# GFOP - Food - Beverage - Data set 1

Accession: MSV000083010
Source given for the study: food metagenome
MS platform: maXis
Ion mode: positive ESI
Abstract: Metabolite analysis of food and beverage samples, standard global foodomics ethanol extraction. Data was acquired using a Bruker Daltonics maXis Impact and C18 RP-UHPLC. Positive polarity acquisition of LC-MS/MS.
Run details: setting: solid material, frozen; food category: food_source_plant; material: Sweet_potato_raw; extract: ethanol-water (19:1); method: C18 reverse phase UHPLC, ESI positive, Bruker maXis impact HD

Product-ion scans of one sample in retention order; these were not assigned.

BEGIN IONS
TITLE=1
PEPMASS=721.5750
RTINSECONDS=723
148.995 1
595.477 1
599.535 1
661.540 1
685.437 2
721.576 100
END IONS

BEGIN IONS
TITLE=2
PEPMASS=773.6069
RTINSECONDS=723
497.326 5
771.615 5
771.687 3
773.606 100
END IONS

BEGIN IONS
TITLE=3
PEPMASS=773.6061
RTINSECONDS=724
497.325 6
771.590 2
771.678 2
773.608 100
END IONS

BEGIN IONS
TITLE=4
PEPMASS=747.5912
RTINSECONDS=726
337.236 4
615.495 10
616.499 3
744.664 4
745.612 4
747.591 100
END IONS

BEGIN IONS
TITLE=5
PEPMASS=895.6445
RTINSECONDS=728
661.535 1
773.610 2
774.610 1
895.644 100
END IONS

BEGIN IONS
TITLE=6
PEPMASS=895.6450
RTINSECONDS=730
661.540 1
773.602 1
774.605 1
895.644 100
END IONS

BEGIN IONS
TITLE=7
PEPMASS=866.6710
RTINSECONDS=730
661.538 2
662.533 2
863.653 2
866.671 100
END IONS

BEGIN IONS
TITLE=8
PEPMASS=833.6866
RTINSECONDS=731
339.248 10
340.254 3
495.447 2
605.477 10
606.473 4
607.482 1
661.536 2
662.540 5
663.546 1
831.680 2
833.686 100
END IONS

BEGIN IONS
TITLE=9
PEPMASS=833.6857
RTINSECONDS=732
339.252 7
340.252 1
495.443 2
517.417 1
583.493 1
605.477 8
606.482 4
661.538 2
662.541 3
663.561 1
831.690 2
833.686 100
END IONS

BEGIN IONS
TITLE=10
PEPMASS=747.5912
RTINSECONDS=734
747.592 100
END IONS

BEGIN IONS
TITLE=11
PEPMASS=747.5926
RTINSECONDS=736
676.586 1
747.592 100
END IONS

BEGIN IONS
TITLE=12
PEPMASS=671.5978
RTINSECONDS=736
283.258 2
311.300 2
668.640 2
671.597 100
END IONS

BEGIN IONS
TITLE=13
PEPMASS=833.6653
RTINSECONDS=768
833.667 100
833.777 3
END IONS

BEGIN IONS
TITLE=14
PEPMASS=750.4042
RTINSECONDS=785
709.382 100
710.385 47
711.381 45
712.382 17
END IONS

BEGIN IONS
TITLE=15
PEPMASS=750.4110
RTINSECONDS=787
709.381 100
710.385 46
711.382 48
712.383 18
END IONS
